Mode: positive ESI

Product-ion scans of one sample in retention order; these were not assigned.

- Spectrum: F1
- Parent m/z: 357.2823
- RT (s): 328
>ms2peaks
93.071; 44
105.077; 40
109.103; 56
110.106; 61
119.081; 37
121.103; 34
131.085; 36
133.102; 59
135.120; 48
147.116; 100
149.106; 41
149.134; 48
163.112; 37
172.121; 33
175.150; 39
176.163; 33
179.118; 33
189.163; 39
196.127; 36
199.146; 58
201.166; 35
214.927; 33
215.179; 76
229.163; 35
230.928; 43
231.895; 34
243.206; 33
247.173; 53
249.196; 48
254.927; 32
262.917; 33
265.083; 44
265.933; 34
270.886; 40
275.200; 66
300.902; 32
//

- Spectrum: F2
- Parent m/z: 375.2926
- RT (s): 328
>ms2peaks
91.057; 53
95.084; 64
99.047; 57
105.073; 92
107.085; 77
109.107; 43
121.103; 65
133.100; 73
145.099; 49
147.120; 72
149.138; 42
161.099; 43
161.133; 60
163.158; 46
164.150; 43
175.154; 100
182.025; 49
185.142; 45
203.184; 43
221.146; 52
236.212; 47
245.194; 90
247.163; 52
262.188; 48
263.905; 43
275.844; 43
281.232; 43
290.057; 42
290.902; 69
294.902; 66
312.913; 55
321.265; 47
326.861; 44
330.923; 66
334.111; 47
357.284; 76
//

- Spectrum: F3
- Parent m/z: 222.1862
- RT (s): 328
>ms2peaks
101.953; 17
116.927; 18
120.956; 19
122.949; 21
128.950; 17
132.933; 22
134.943; 50
134.960; 27
135.036; 5
140.960; 49
143.133; 4
150.958; 11
151.953; 22
152.958; 22
154.953; 14
158.973; 100
172.913; 24
172.976; 27
174.990; 27
176.904; 23
176.985; 44
177.980; 22
178.937; 18
179.155; 14
181.060; 22
188.996; 19
198.927; 19
200.930; 26
//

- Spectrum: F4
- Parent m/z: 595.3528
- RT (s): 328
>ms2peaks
126.096; 15
163.150; 12
169.054; 12
180.105; 100
181.107; 30
203.185; 14
255.153; 12
265.268; 14
303.177; 38
307.144; 15
313.155; 13
323.072; 11
331.178; 14
333.148; 14
349.122; 14
355.311; 11
369.199; 11
391.114; 11
413.340; 13
420.251; 12
422.244; 11
427.228; 13
441.161; 11
468.828; 13
468.884; 12
470.282; 16
471.279; 13
481.259; 13
491.309; 11
509.315; 11
511.320; 17
556.321; 12
569.348; 12
579.215; 15
588.187; 13
595.350; 16
//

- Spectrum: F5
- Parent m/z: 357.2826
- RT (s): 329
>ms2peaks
105.070; 28
107.087; 43
109.100; 28
119.089; 43
121.101; 52
123.113; 44
133.103; 55
135.117; 100
147.079; 28
147.116; 72
149.132; 66
157.116; 34
161.139; 45
165.131; 32
169.103; 61
170.112; 29
171.122; 47
173.134; 38
175.116; 32
175.149; 41
179.110; 37
183.121; 40
185.158; 31
187.150; 39
201.163; 51
203.148; 30
207.142; 42
211.151; 31
213.168; 32
215.180; 44
247.170; 50
249.183; 31
261.189; 35
276.206; 31
290.903; 49
329.897; 34
//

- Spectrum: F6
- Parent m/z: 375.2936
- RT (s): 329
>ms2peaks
99.045; 29
105.071; 51
119.087; 35
121.104; 23
123.112; 42
133.104; 86
135.117; 66
145.101; 35
147.120; 100
148.118; 38
149.137; 27
159.117; 42
161.136; 22
163.149; 39
167.108; 24
173.134; 33
175.149; 44
177.129; 36
181.117; 25
189.165; 35
195.133; 30
203.182; 42
215.183; 31
227.185; 31
229.198; 31
233.158; 29
247.175; 40
258.884; 25
276.895; 43
279.211; 26
281.228; 31
290.910; 23
294.906; 45
310.927; 32
312.931; 26
339.271; 31
//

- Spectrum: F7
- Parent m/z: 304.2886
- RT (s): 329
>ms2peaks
107.086; 33
116.934; 33
118.086; 47
119.089; 33
139.006; 32
145.099; 30
146.072; 34
147.117; 29
151.061; 34
152.957; 39
170.967; 30
171.081; 32
176.901; 33
184.096; 35
185.015; 31
190.903; 30
198.913; 38
213.887; 32
222.075; 42
222.939; 30
226.908; 42
231.882; 29
234.941; 37
235.897; 37
241.088; 38
249.067; 37
250.095; 31
256.267; 95
256.926; 35
257.269; 100
262.936; 33
263.317; 34
264.895; 30
269.927; 46
270.869; 33
304.286; 39
//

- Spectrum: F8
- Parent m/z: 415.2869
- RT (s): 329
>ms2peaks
97.104; 16
114.068; 18
121.102; 28
125.094; 16
135.116; 18
136.930; 17
147.115; 16
149.138; 19
150.148; 22
150.902; 16
156.015; 18
163.114; 18
165.128; 18
173.964; 17
175.148; 18
215.198; 20
221.153; 16
223.171; 25
236.279; 16
247.167; 27
257.961; 16
283.878; 17
288.139; 19
295.120; 18
332.313; 17
334.870; 21
335.870; 20
336.867; 24
339.080; 16
348.865; 16
357.193; 16
357.291; 38
361.058; 17
378.853; 22
413.270; 100
415.283; 47
//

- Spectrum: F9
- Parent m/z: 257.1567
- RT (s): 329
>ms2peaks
105.070; 34
107.085; 40
109.103; 41
121.102; 36
133.102; 31
134.108; 31
144.060; 49
145.102; 41
147.120; 43
148.070; 32
151.083; 29
153.024; 45
158.088; 30
161.134; 43
162.084; 32
163.070; 32
169.096; 32
170.080; 33
177.087; 52
180.081; 29
193.047; 43
196.098; 30
197.101; 32
199.919; 34
200.926; 74
206.113; 80
207.122; 30
209.054; 35
214.922; 33
217.048; 31
218.935; 46
224.126; 100
226.134; 31
233.134; 48
234.940; 43
236.952; 57
//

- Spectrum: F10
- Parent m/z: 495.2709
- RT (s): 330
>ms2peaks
125.097; 43
138.092; 40
198.060; 39
248.169; 42
301.188; 38
317.137; 38
321.115; 48
327.278; 50
331.026; 38
351.207; 38
355.258; 39
357.283; 43
363.202; 49
379.070; 41
387.188; 39
399.077; 53
407.092; 38
411.227; 44
413.117; 42
415.289; 70
416.303; 38
418.319; 44
424.378; 42
429.237; 44
431.269; 41
434.237; 39
447.247; 97
448.251; 59
448.486; 44
449.263; 50
450.025; 38
453.011; 38
465.257; 100
469.233; 39
478.195; 43
488.987; 49
//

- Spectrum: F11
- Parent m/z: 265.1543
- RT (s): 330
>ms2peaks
95.091; 9
105.072; 22
107.087; 26
109.104; 20
113.964; 14
119.087; 9
133.105; 11
134.943; 12
141.029; 9
147.117; 25
161.135; 10
173.081; 9
177.085; 9
180.081; 18
183.057; 9
184.120; 12
186.069; 9
193.126; 9
194.102; 14
197.106; 24
205.098; 9
215.122; 48
215.209; 9
220.127; 11
224.127; 100
225.128; 13
233.136; 27
234.127; 9
237.112; 14
242.198; 9
247.100; 11
250.142; 9
251.103; 14
//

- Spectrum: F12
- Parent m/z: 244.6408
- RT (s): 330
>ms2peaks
95.088; 34
107.086; 31
109.103; 23
117.068; 19
123.046; 21
129.036; 20
132.051; 38
133.104; 20
141.064; 21
144.001; 19
149.055; 19
151.064; 21
155.075; 19
160.071; 22
162.071; 21
163.075; 30
165.072; 24
167.079; 25
169.070; 36
175.117; 20
178.105; 21
180.081; 20
188.095; 34
189.087; 23
192.121; 23
193.126; 62
194.120; 19
197.106; 39
197.140; 19
198.085; 21
203.071; 19
203.106; 22
206.120; 37
224.126; 100
229.112; 20
233.131; 23
//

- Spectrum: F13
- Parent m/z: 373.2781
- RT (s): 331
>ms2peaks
101.062; 21
105.074; 25
109.104; 25
119.086; 33
121.102; 34
137.095; 21
141.097; 27
145.103; 100
146.110; 20
147.117; 22
149.131; 38
159.118; 21
161.134; 38
205.153; 20
211.155; 31
213.163; 22
215.184; 41
225.165; 21
227.186; 37
228.154; 21
228.187; 23
237.143; 21
257.204; 32
273.039; 22
273.197; 24
277.937; 20
292.909; 23
299.901; 19
309.263; 38
321.080; 21
321.265; 28
323.097; 21
327.273; 32
337.207; 19
338.261; 21
339.274; 19
//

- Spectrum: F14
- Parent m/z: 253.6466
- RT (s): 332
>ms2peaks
117.007; 24
124.990; 25
132.053; 28
133.098; 31
137.063; 21
142.952; 24
145.106; 23
148.130; 21
152.058; 27
157.066; 21
160.062; 44
161.070; 24
169.070; 21
176.080; 38
177.065; 23
183.087; 21
183.922; 24
187.091; 22
188.096; 22
192.043; 23
193.131; 22
196.097; 39
196.925; 21
199.924; 23
201.922; 21
206.120; 22
207.070; 24
212.916; 21
214.122; 25
215.119; 39
224.126; 100
225.129; 22
230.935; 27
233.076; 23
233.132; 39
236.942; 23
//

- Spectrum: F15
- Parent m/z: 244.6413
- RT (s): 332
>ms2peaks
89.017; 44
101.946; 57
107.089; 48
131.083; 42
135.117; 46
146.088; 46
147.117; 64
151.017; 41
151.061; 38
162.147; 38
164.069; 47
165.088; 40
169.020; 38
169.070; 44
173.930; 45
176.081; 45
177.073; 43
177.900; 83
178.995; 37
184.955; 50
185.088; 44
188.975; 41
192.090; 44
193.065; 37
196.102; 46
200.931; 80
203.102; 42
206.114; 100
213.916; 41
215.059; 37
215.120; 81
218.128; 38
221.927; 48
224.126; 89
239.937; 41
240.933; 48
//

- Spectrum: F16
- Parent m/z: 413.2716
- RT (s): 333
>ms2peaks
103.056; 10
139.003; 12
189.016; 10
199.067; 10
201.046; 13
236.102; 9
275.253; 10
275.910; 10
282.900; 10
293.917; 13
313.215; 10
314.868; 13
316.861; 9
317.176; 11
318.268; 9
318.986; 9
319.146; 10
321.015; 10
327.113; 9
327.887; 11
332.865; 13
334.864; 16
336.870; 9
352.872; 28
357.287; 9
360.869; 12
366.860; 13
370.883; 26
371.886; 11
372.884; 11
374.373; 15
380.051; 10
383.192; 10
388.892; 9
403.782; 11
413.274; 100
//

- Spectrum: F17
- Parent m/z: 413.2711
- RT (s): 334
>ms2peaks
214.114; 15
216.989; 16
218.069; 16
229.130; 15
268.881; 15
270.882; 14
271.935; 14
274.996; 14
275.897; 15
284.878; 15
290.872; 16
299.094; 29
302.869; 13
305.083; 14
310.940; 13
314.897; 16
315.848; 15
316.861; 18
317.123; 14
317.857; 16
318.851; 14
329.067; 15
332.860; 15
333.170; 18
334.866; 13
340.886; 13
348.092; 14
350.879; 14
352.874; 23
354.879; 15
366.696; 14
368.895; 15
370.880; 49
386.891; 15
411.258; 59
413.270; 100
//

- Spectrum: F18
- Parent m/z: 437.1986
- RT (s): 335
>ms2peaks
123.044; 23
167.014; 21
174.096; 32
207.041; 21
208.108; 30
220.926; 24
225.093; 23
255.207; 22
259.097; 22
279.123; 22
284.059; 22
303.125; 34
304.129; 25
309.265; 21
313.194; 22
318.169; 24
329.074; 23
329.934; 26
331.229; 26
333.813; 22
334.166; 21
341.849; 28
347.862; 21
348.876; 26
351.163; 23
352.888; 21
353.097; 29
353.239; 23
362.353; 25
368.061; 22
387.153; 22
396.889; 22
407.189; 24
420.043; 38
435.244; 25
437.195; 100
//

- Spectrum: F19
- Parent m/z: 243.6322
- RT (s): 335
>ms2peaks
130.164; 52
144.072; 45
151.073; 45
152.117; 43
155.953; 48
160.094; 46
164.926; 47
168.057; 71
170.073; 43
176.087; 53
179.041; 45
183.115; 57
184.112; 53
185.907; 52
194.067; 49
195.103; 54
199.098; 43
199.157; 71
203.917; 48
205.116; 50
206.077; 47
206.120; 47
208.947; 55
210.125; 46
212.927; 48
213.067; 51
213.924; 57
214.113; 45
215.192; 59
218.172; 45
223.123; 92
231.937; 69
232.122; 100
233.066; 43
239.937; 53
240.943; 51
//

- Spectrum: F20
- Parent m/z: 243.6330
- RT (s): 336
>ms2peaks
107.086; 71
109.101; 29
110.973; 25
129.067; 24
143.998; 25
144.053; 27
144.070; 26
154.068; 32
168.054; 34
172.057; 27
176.901; 26
179.065; 30
181.052; 25
185.907; 28
187.160; 26
188.026; 30
194.066; 26
195.086; 30
195.108; 25
197.053; 24
197.104; 28
200.953; 27
201.123; 30
205.104; 69
207.010; 27
208.931; 32
221.024; 27
222.924; 28
223.119; 100
224.127; 29
230.934; 42
232.127; 40
233.969; 29
238.054; 25
239.953; 40
241.125; 25
//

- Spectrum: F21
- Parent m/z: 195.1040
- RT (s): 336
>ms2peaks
95.051; 46
116.940; 16
118.937; 14
121.029; 100
122.033; 12
123.079; 4
124.050; 16
135.004; 15
136.946; 19
138.031; 9
138.952; 13
139.041; 11
149.061; 24
152.955; 6
156.966; 16
166.941; 12
167.070; 8
174.977; 13
182.947; 9
192.984; 13
//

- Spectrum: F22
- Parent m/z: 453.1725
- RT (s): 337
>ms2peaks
92.058; 46
119.085; 50
121.030; 30
126.094; 30
158.965; 30
161.095; 31
175.156; 34
181.068; 33
189.136; 30
195.052; 32
243.219; 32
257.248; 39
263.114; 33
265.135; 31
290.085; 32
302.831; 40
311.172; 31
321.197; 31
323.218; 36
323.960; 34
340.904; 32
352.870; 52
359.268; 32
361.860; 30
366.856; 31
367.375; 39
367.405; 38
370.886; 47
396.362; 31
406.839; 34
411.256; 55
414.303; 44
427.209; 32
431.248; 35
433.242; 40
453.174; 100
//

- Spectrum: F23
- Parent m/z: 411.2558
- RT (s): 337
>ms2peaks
107.086; 18
115.056; 13
117.071; 13
119.087; 79
133.105; 11
134.108; 9
135.080; 11
140.961; 11
187.925; 12
188.923; 9
191.027; 11
207.973; 10
209.967; 11
216.125; 11
221.927; 10
256.891; 10
274.059; 13
275.891; 9
284.109; 9
292.907; 9
294.905; 9
311.885; 12
316.857; 15
318.861; 10
321.165; 9
334.864; 27
350.056; 10
352.882; 24
357.874; 12
365.032; 9
370.882; 10
371.356; 11
388.807; 11
395.867; 11
406.819; 11
411.256; 100
//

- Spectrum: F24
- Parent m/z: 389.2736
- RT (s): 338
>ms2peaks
105.072; 29
120.093; 26
134.108; 25
145.102; 51
147.118; 100
157.099; 27
161.133; 28
162.140; 26
175.153; 29
185.093; 25
199.146; 47
213.164; 68
215.187; 30
224.896; 27
225.141; 25
227.191; 28
245.153; 27
269.100; 27
273.888; 29
289.891; 29
290.210; 29
290.899; 32
291.903; 31
292.908; 30
298.906; 28
307.240; 28
312.916; 29
321.395; 31
325.257; 65
352.888; 26
354.906; 28
355.261; 37
355.404; 26
381.177; 33
384.951; 33
387.274; 31
//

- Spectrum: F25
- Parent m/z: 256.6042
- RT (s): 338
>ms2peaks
91.055; 19
93.015; 21
98.976; 24
107.088; 55
108.088; 23
110.975; 46
116.025; 18
119.085; 30
123.044; 18
124.037; 20
131.031; 18
135.082; 100
136.086; 21
138.036; 19
140.987; 54
144.962; 18
154.053; 28
155.003; 30
158.995; 23
160.049; 19
161.066; 22
168.085; 18
169.052; 26
178.056; 28
183.113; 20
185.018; 20
191.017; 25
198.917; 30
200.119; 19
203.912; 19
216.925; 21
218.937; 25
232.128; 21
234.939; 28
235.940; 20
236.942; 19
//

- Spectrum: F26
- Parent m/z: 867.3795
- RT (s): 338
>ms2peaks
437.202; 7
453.173; 100
454.174; 34
454.236; 4
455.175; 14
854.460; 3
//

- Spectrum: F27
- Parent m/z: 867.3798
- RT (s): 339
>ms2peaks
129.097; 4
185.175; 4
265.132; 6
319.164; 4
327.142; 3
415.219; 4
437.196; 8
453.172; 100
454.104; 3
454.178; 31
455.178; 17
456.177; 6
456.355; 3
486.293; 3
491.287; 3
592.113; 3
597.219; 3
625.775; 3
670.729; 4
727.753; 3
746.654; 4
786.690; 3
787.081; 3
790.038; 4
//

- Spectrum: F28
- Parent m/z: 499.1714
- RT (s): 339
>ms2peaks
98.979; 17
123.044; 16
127.097; 17
143.003; 34
146.108; 16
155.000; 18
170.998; 25
185.013; 43
203.022; 25
233.047; 18
248.976; 18
251.065; 19
263.059; 20
277.075; 26
278.083; 17
283.104; 18
296.102; 18
301.150; 22
310.070; 27
317.963; 20
321.115; 20
322.068; 22
369.862; 19
377.197; 18
390.359; 19
392.820; 18
403.331; 19
413.826; 17
418.902; 20
425.370; 19
434.718; 20
437.197; 100
438.203; 37
449.190; 18
453.165; 42
472.184; 18
//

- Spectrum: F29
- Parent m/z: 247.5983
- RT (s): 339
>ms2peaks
91.057; 24
98.973; 77
102.024; 29
105.070; 26
107.088; 41
110.976; 46
124.075; 26
124.990; 36
128.986; 76
135.080; 100
136.090; 25
137.912; 29
140.990; 52
141.057; 27
142.059; 27
142.999; 27
143.049; 27
147.121; 28
149.052; 28
155.005; 40
156.043; 28
158.065; 33
158.993; 25
166.076; 24
172.913; 27
173.091; 25
179.921; 28
181.077; 28
185.015; 31
193.054; 33
200.947; 30
204.916; 25
223.936; 24
227.058; 24
232.092; 30
236.937; 24
//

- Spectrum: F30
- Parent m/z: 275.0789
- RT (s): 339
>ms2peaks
96.925; 36
105.068; 43
107.088; 48
111.025; 38
119.087; 100
128.988; 46
135.081; 56
147.035; 40
148.053; 36
159.932; 41
169.093; 49
170.928; 39
171.037; 36
178.089; 42
182.049; 36
186.920; 44
195.041; 40
198.932; 82
200.956; 47
211.991; 37
212.066; 44
212.946; 40
215.920; 36
215.946; 38
221.921; 44
223.112; 39
224.129; 40
228.962; 38
230.932; 42
231.937; 40
233.136; 36
233.987; 48
236.956; 41
240.958; 57
247.189; 38
252.018; 36
//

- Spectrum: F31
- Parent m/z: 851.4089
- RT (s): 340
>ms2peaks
107.966; 8
129.104; 8
184.082; 12
245.178; 6
283.151; 7
292.129; 7
326.318; 8
385.709; 11
405.351; 9
435.204; 11
437.199; 100
437.494; 6
438.200; 26
439.213; 19
459.323; 7
491.512; 7
522.255; 12
538.317; 6
559.292; 13
577.287; 7
596.120; 13
615.285; 6
650.732; 8
661.054; 12
672.266; 8
684.717; 6
686.140; 8
696.732; 9
711.741; 6
722.694; 8
722.731; 10
724.910; 7
772.659; 7
787.081; 6
787.338; 7
808.028; 17
//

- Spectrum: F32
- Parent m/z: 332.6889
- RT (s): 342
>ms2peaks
105.072; 33
131.978; 35
154.065; 40
158.070; 38
162.097; 37
167.077; 36
170.078; 34
176.105; 33
185.134; 33
192.040; 34
192.104; 34
194.092; 43
196.077; 35
207.076; 38
209.146; 39
212.918; 35
214.925; 37
217.150; 68
218.152; 72
220.149; 35
223.138; 37
227.160; 46
231.143; 37
237.133; 34
240.153; 56
244.916; 34
248.122; 38
249.155; 100
251.090; 38
258.166; 56
288.927; 38
289.136; 50
294.907; 36
301.906; 70
310.039; 48
312.916; 49
//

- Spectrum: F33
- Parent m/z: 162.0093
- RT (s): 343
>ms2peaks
88.951; 37
97.955; 40
101.950; 28
104.006; 44
106.065; 36
106.968; 26
116.023; 29
116.927; 25
118.959; 36
120.025; 37
120.084; 41
122.956; 14
124.974; 45
132.081; 26
132.903; 18
133.983; 49
134.071; 35
134.941; 100
135.949; 36
136.946; 43
140.955; 26
142.983; 43
143.033; 12
145.075; 58
145.954; 34
146.084; 34
148.058; 18
149.122; 34
//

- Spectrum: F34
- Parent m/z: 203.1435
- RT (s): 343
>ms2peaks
88.950; 43
97.992; 52
101.952; 100
116.972; 29
117.003; 58
123.948; 57
124.947; 40
128.959; 62
131.971; 38
133.981; 37
140.958; 35
141.964; 53
142.968; 37
152.958; 44
155.973; 49
156.976; 51
158.970; 45
159.969; 58
160.970; 43
162.048; 42
168.969; 47
172.987; 15
177.996; 45
178.940; 45
178.964; 38
196.944; 41
200.944; 33
//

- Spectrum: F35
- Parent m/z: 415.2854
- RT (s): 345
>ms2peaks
119.086; 29
133.068; 24
135.092; 25
142.997; 29
162.142; 24
175.042; 24
214.930; 22
229.199; 23
232.956; 27
252.913; 23
271.040; 24
275.019; 24
277.911; 25
284.962; 35
296.933; 26
298.889; 34
304.833; 22
307.867; 28
308.055; 35
310.372; 28
328.904; 22
332.890; 34
334.856; 30
335.342; 26
341.235; 25
342.899; 38
354.894; 27
359.864; 25
363.145; 23
371.218; 23
372.900; 24
375.888; 32
382.853; 24
394.826; 23
397.342; 26
415.288; 100
//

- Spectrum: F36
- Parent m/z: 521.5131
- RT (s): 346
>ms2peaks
171.133; 33
249.177; 37
252.272; 31
307.266; 30
333.188; 30
353.015; 34
387.857; 33
389.852; 30
401.953; 39
419.052; 44
424.484; 31
428.829; 34
430.806; 46
431.234; 39
432.255; 49
433.256; 39
435.914; 31
442.496; 35
448.039; 40
449.264; 100
450.261; 43
451.498; 64
458.351; 32
467.276; 34
472.801; 30
474.247; 31
479.262; 30
479.780; 41
483.322; 30
490.009; 35
496.267; 58
498.995; 36
499.184; 31
504.802; 42
504.994; 31
519.332; 35
//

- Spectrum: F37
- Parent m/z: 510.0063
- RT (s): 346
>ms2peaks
113.060; 11
163.117; 12
173.136; 11
175.042; 12
223.073; 13
225.159; 13
263.201; 12
304.919; 13
352.151; 11
357.892; 13
359.257; 15
378.210; 18
384.147; 11
388.888; 20
408.845; 11
415.286; 100
415.674; 12
416.289; 48
422.858; 11
423.046; 10
430.009; 12
430.748; 10
432.344; 14
433.292; 16
434.316; 17
450.823; 11
456.555; 12
462.254; 11
464.254; 12
467.277; 20
479.262; 12
480.251; 11
484.040; 12
487.738; 10
489.819; 11
507.305; 12
//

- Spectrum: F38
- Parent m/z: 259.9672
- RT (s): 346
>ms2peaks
91.053; 30
105.069; 31
119.039; 33
121.102; 31
131.086; 31
135.038; 40
136.993; 31
140.012; 30
141.024; 37
152.987; 32
153.022; 35
160.046; 34
161.024; 33
162.081; 30
167.037; 34
172.040; 29
172.134; 37
177.044; 50
185.053; 33
186.140; 50
194.908; 29
197.048; 29
200.930; 77
202.907; 30
203.063; 43
209.045; 34
211.064; 30
217.056; 34
218.941; 100
221.094; 33
229.015; 34
230.935; 38
234.942; 31
235.091; 31
236.951; 32
255.964; 29
//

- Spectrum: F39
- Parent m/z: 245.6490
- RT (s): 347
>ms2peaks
102.949; 44
105.073; 98
107.088; 40
118.079; 44
119.087; 61
121.102; 47
131.051; 41
133.050; 49
133.104; 52
135.119; 51
136.046; 63
137.058; 43
143.054; 47
147.116; 70
148.060; 39
150.073; 45
151.987; 39
163.074; 39
164.080; 41
168.086; 52
170.080; 100
171.087; 61
177.044; 51
178.094; 44
181.057; 43
191.105; 48
192.090; 40
197.104; 71
198.109; 74
199.066; 40
199.101; 43
204.107; 41
211.075; 40
225.137; 87
234.121; 39
239.943; 42
//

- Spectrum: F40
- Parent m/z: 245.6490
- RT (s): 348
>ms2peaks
114.036; 35
119.088; 66
123.088; 35
128.048; 35
137.053; 39
139.024; 41
144.065; 42
150.062; 39
152.061; 40
155.099; 41
157.079; 38
161.072; 74
163.114; 39
165.026; 42
170.078; 74
173.135; 36
177.009; 36
178.099; 100
183.033; 51
184.094; 62
185.058; 41
185.099; 37
185.131; 38
189.102; 34
195.111; 37
200.110; 45
200.953; 38
204.112; 37
207.128; 41
212.922; 34
213.939; 40
216.127; 64
225.134; 44
234.140; 34
237.077; 36
241.938; 41
//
